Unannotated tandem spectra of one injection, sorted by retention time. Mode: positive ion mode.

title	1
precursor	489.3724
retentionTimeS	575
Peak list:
129.100,73
173.060,68
183.079,92
210.081,77
219.057,80
281.037,68
306.169,69
344.140,69
400.079,77
426.344,114
444.350,999
445.351,259
446.348,184
487.400,66

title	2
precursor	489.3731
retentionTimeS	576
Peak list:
175.081,39
195.115,39
203.057,43
203.110,43
236.162,51
248.008,54
312.882,42
369.206,39
426.342,55
442.317,38
444.347,999
445.351,221
445.529,41
446.339,52

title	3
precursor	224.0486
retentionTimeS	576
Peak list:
115.965,761
121.102,824
155.020,594
160.990,524
165.024,566
188.071,692
190.993,803
191.012,671
192.996,761
194.997,531
198.046,657
207.032,713
209.009,999
211.019,580

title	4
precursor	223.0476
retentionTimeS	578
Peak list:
135.041,852
162.094,497
166.026,442
176.013,410
185.123,502
191.000,513
206.980,792
207.032,999
207.079,480
207.100,382
209.008,682
214.976,431

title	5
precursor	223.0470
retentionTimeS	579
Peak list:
102.953,319
142.124,229
152.075,295
153.017,246
157.079,226
164.956,269
178.075,261
180.974,237
181.137,243
185.024,333
206.978,249
207.031,999
209.008,414
212.913,295

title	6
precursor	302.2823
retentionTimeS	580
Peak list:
102.092,277
106.089,999
149.089,322
155.078,277
175.025,298
175.047,373
181.095,291
187.141,373
199.022,383
240.263,404
243.723,486
256.979,342
284.294,944
285.009,291

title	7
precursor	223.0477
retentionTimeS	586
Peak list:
103.056,321
114.054,375
119.072,221
121.075,315
155.024,268
163.039,567
171.033,227
172.093,309
181.095,230
190.995,999
192.000,416
207.031,693
209.011,873
211.015,249

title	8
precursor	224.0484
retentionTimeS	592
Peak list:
98.081,339
111.058,332
116.057,328
120.082,376
132.963,332
137.029,419
155.016,306
191.012,310
205.099,314
207.036,598
208.035,401
209.014,999
210.009,328
210.088,434

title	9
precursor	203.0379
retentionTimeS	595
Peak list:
97.008,30
99.009,26
109.012,82
125.009,58
137.095,33
148.964,24
152.028,24
153.069,41
184.031,32
185.041,823
185.074,41
186.048,999
187.049,138
188.046,33

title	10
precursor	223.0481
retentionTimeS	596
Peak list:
103.956,308
137.105,225
144.006,233
144.080,228
161.052,228
182.152,230
184.880,248
191.003,654
192.995,461
196.978,225
206.110,225
207.032,999
209.008,846
209.030,451

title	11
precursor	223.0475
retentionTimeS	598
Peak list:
100.940,219
130.064,197
134.071,202
149.042,185
150.049,200
169.031,245
182.144,262
189.045,274
191.001,582
198.997,178
204.950,209
207.034,999
209.023,602
212.971,197

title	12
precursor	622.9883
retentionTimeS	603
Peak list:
289.942,91
331.953,140
351.960,109
353.956,73
373.962,75
393.969,210
413.978,156
415.971,165
455.986,201
475.992,316
477.991,389
540.006,999
541.012,141
558.016,351

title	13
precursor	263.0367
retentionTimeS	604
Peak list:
105.085,44
135.112,34
142.004,35
174.110,44
190.075,58
190.098,47
216.077,51
217.073,111
228.034,56
233.101,48
236.078,42
245.070,999
246.075,232
248.056,43

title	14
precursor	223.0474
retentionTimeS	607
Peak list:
116.975,109
120.966,137
151.024,126
184.090,116
190.999,861
192.995,202
207.033,894
208.981,152
209.011,999
210.012,341
211.007,128
213.002,108
214.978,154
216.992,233

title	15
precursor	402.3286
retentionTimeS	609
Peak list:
129.998,37
136.060,123
143.067,37
149.072,53
168.003,36
181.090,34
198.143,32
199.152,33
217.101,32
281.255,35
283.117,42
283.262,999
284.264,135
285.259,36

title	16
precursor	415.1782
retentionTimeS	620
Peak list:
105.070,42
107.086,68
119.086,999
120.091,120
133.059,42
135.079,207
143.080,48
165.024,49
175.033,53
179.067,63
205.918,46
219.094,53
267.122,54
412.336,47

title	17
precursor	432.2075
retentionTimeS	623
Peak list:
98.037,42
107.085,340
108.091,47
117.072,41
119.085,999
120.084,70
129.055,71
135.080,611
223.935,43
281.136,43
311.284,43
387.194,83
388.173,68
390.192,45

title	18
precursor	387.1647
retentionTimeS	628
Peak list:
175.014,999
176.018,119
184.964,28
193.026,93
220.060,24
223.070,25
227.048,47
231.075,155
245.056,37
255.071,25
275.068,172
283.111,43
331.131,639
332.133,66

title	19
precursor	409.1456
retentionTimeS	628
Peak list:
137.008,232
158.013,235
171.013,999
193.119,219
205.100,286
219.087,207
245.080,242
249.073,207
270.155,202
272.125,219
301.081,207
310.338,207
350.140,223
407.282,263

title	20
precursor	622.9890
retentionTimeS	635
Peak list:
287.945,88
289.944,77
331.951,166
353.958,90
393.971,232
413.976,116
415.974,123
437.194,127
455.987,156
475.995,254
477.988,404
540.006,999
541.011,113
558.015,327

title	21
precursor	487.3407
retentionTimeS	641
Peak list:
111.085,33
116.052,41
119.087,34
123.081,30
133.059,33
136.061,999
137.045,228
138.041,61
198.182,34
335.296,47
339.237,33
352.322,49
444.353,32
471.335,38

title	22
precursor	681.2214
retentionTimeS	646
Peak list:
130.934,197
145.088,205
174.105,205
239.124,197
267.113,222
345.093,195
424.230,193
435.179,195
446.249,193
451.209,267
452.199,205
545.273,395
591.286,999
679.463,214

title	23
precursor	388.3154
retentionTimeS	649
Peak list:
99.044,504
123.118,836
166.132,565
175.146,999
179.147,556
193.154,878
209.148,513
223.203,579
225.038,714
226.042,541
235.206,574
299.181,612
334.315,500
335.288,878

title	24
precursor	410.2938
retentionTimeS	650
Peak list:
161.010,337
171.016,860
172.010,357
172.150,374
173.014,999
188.049,337
227.041,427
269.042,321
280.100,347
291.187,473
295.145,361
370.069,334
373.170,506
408.304,569

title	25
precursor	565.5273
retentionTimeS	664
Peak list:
124.936,61
153.055,66
175.075,58
183.108,60
281.293,227
282.278,901
283.280,88
299.301,182
309.326,151
310.307,999
311.311,303
327.337,268
391.212,64
533.303,65

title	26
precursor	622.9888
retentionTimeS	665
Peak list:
289.944,167
331.955,117
351.958,110
393.970,361
413.973,125
415.968,147
455.987,265
457.984,88
475.995,301
477.988,364
540.006,999
541.007,231
558.023,367
559.017,75

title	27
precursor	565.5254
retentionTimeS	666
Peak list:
139.077,52
247.092,54
281.209,112
281.291,134
282.278,999
283.283,152
299.306,284
300.307,54
310.311,839
311.316,265
321.236,55
327.336,143
342.992,56
518.382,55

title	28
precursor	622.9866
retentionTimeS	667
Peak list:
287.949,81
289.945,71
291.939,71
331.957,115
351.961,98
393.968,165
413.978,137
415.973,186
455.988,179
475.996,219
477.990,289
540.006,999
541.004,101
558.014,313

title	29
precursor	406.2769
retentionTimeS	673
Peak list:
149.051,89
171.013,342
207.032,139
223.062,616
224.064,74
225.043,999
226.041,133
227.022,171
227.040,160
282.047,74
299.063,434
300.066,184
301.065,155
355.071,98

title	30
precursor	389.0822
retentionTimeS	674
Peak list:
149.050,61
167.055,107
207.029,65
223.060,315
225.043,999
226.042,269
227.039,112
265.018,62
281.051,105
283.027,81
285.009,73
299.063,558
300.062,133
301.052,83

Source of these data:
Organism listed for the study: Colostethus panamansis
MS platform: maXis
Sample: medium: R2A broth; setting: dorsal skin; extract: ethyl acetate
Title: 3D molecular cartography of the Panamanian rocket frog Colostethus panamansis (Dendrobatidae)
